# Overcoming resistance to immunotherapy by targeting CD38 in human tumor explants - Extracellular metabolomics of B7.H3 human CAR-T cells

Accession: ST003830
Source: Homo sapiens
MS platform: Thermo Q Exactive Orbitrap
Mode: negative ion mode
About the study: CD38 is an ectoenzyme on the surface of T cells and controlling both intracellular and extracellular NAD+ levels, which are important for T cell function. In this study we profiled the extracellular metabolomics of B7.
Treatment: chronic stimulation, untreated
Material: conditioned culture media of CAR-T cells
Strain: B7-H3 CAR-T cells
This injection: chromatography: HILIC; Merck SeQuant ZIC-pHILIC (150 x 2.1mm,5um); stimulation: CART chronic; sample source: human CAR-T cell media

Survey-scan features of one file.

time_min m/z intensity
5.22 284.017 2.6e5
5.22 102.056 2.6e5
5.22 214.108 2.4e5
5.24 72.993 8.1e5
5.24 136.028 4.2e5
5.24 189.021 3.4e5
5.24 225.043 2.4e5
5.26 157.013 2.6e6
5.26 190.076 1.2e6
5.26 367.081 8.7e5
5.26 195.013 7.5e5
5.26 133.995 5.3e5
5.26 226.083 3.6e5
5.26 391.081 3.2e5
5.26 147.066 2.9e5
5.26 209.083 2.8e5
5.26 392.173 2.4e5
5.28 293.143 1.5e6
5.28 98.024 1.1e6
5.28 293.051 1.0e6
5.28 161.045 4.8e5
5.28 172.097 3.8e5
5.28 450.160 2.5e5
5.28 337.015 2.4e5
5.30 91.043 2.2e6
5.30 552.164 1.1e6
5.30 91.023 3.9e5
5.30 91.049 3.6e5
5.30 172.987 3.4e5
5.30 217.091 2.5e5
5.32 110.024 1.0e6
5.32 197.005 3.9e5
5.34 137.104 2.2e6
5.34 257.030 1.0e6
5.34 75.008 5.9e5
5.34 91.017 5.6e5
5.34 507.202 3.1e5
5.35 129.019 2.1e6
5.35 142.051 1.4e6
5.35 217.035 4.9e5
